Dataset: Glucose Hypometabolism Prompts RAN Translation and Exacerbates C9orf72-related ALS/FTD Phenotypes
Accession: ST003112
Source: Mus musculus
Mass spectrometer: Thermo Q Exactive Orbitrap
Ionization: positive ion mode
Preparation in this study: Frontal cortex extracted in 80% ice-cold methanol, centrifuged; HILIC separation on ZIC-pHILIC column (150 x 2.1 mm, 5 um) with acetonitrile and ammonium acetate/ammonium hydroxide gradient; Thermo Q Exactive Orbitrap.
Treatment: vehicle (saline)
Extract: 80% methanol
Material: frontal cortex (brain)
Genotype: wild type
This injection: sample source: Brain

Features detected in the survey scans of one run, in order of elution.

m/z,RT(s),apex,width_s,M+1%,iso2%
198.167,699,5.3e4,360,-,-
212.081,699,4.2e4,8,-,-
147.112,699,4.1e4,7,-,-
302.062,701,5.0e5,14,9,-
268.102,701,4.7e5,26,11,-
194.084,701,3.2e5,45,-,-
148.096,701,1.7e5,376,-,-
169.079,701,7.2e4,274,-,-
132.081,701,5.3e4,11,-,-
142.037,701,5.2e4,12,-,-
170.081,701,4.9e4,362,-,-
536.163,701,4.5e4,204,-,-
218.149,701,3.8e4,6,-,-
133.076,701,3.4e4,16,-,-
654.081,702,9.3e4,8,-,-
596.075,702,9.3e4,6,-,-
161.992,702,3.3e4,8,-,-
181.096,702,2.7e4,18,-,-
252.072,703,3.6e5,10,-,-
260.052,703,2.8e5,10,-,-
274.067,703,2.2e5,10,-,-
513.063,703,2.1e5,11,-,-
455.057,703,1.7e5,11,-,-
163.053,703,1.3e5,36,-,-
286.102,703,5.4e4,6,-,-
401.070,703,5.1e4,6,-,-
109.076,703,3.6e4,8,-,-
98.984,704,4.6e5,11,-,-
372.044,704,3.4e5,10,-,-
116.010,704,3.2e5,8,-,-
284.052,704,2.2e5,12,-,-
115.039,704,8.0e4,11,-,-
380.110,704,6.2e4,10,-,-
133.049,704,5.3e4,11,-,-
132.081,704,5.2e4,7,-,-
259.112,704,4.8e4,24,-,-
477.039,704,4.6e4,7,-,-
186.033,704,4.6e4,42,-,-
240.002,704,3.9e4,5,-,-
100.039,704,2.7e4,8,-,-
231.025,705,5.0e5,11,-,-
280.101,705,4.8e5,37,-,-
190.047,705,4.6e5,8,-,-
176.066,705,3.3e5,7,-,-
214.047,705,3.1e5,11,-,-
248.052,705,2.6e5,11,-,-
345.033,705,1.5e5,7,-,-
262.091,705,1.3e5,26,-,-
364.062,705,7.3e4,13,-,-
150.075,705,5.2e4,8,-,-
544.057,705,4.3e4,6,-,-
319.089,705,4.2e4,12,-,-
195.087,705,2.9e4,7,-,-
322.024,705,2.8e4,11,-,-
97.028,705,2.7e4,7,-,-
202.070,707,4.6e5,8,8,-
238.091,707,3.0e5,19,11,-
306.057,707,1.4e5,11,-,-
394.026,707,1.1e5,13,-,-
320.073,707,9.4e4,7,-,-
157.133,707,4.6e4,231,-,-
261.118,708,1.5e5,12,-,-
336.020,708,1.3e5,12,-,-
842.113,708,6.4e4,11,-,-
156.065,708,5.9e4,26,-,-
124.075,708,4.8e4,363,-,-
209.020,708,4.6e4,6,-,-
147.082,708,4.5e4,10,-,-
153.076,708,3.8e4,79,-,-
378.078,708,3.0e4,6,-,-
153.102,708,2.8e4,26,-,-
242.076,709,2.6e5,11,-,-
253.007,709,2.1e5,14,-,-
230.101,709,5.7e4,8,-,-
279.117,709,4.2e4,31,-,-
167.048,709,4.1e4,49,-,-
217.106,709,4.0e4,16,-,-
324.044,709,3.6e4,13,-,-
322.105,709,3.4e4,16,-,-
195.002,710,5.1e5,11,-,-
292.113,710,1.8e5,16,-,-
346.125,710,1.2e5,11,-,-
323.108,710,8.9e4,13,-,-
132.065,710,7.5e4,149,-,-
126.091,710,5.4e4,245,-,-
132.054,710,3.9e4,6,-,-
227.060,710,3.7e4,16,-,-
84.044,711,3.5e5,20,-,-
206.065,711,3.0e5,8,-,-
701.095,711,2.4e5,12,22,-
172.115,711,2.2e5,24,-,-
582.059,711,1.7e5,11,-,-
74.023,711,1.5e5,14,-,-
255.063,711,1.3e5,11,-,-
250.997,711,1.1e5,16,-,-
133.060,711,1.0e5,23,-,-
174.075,711,7.6e4,22,-,-
374.005,711,6.4e4,8,-,-
148.073,711,5.9e4,18,-,-
259.091,711,5.7e4,10,-,-
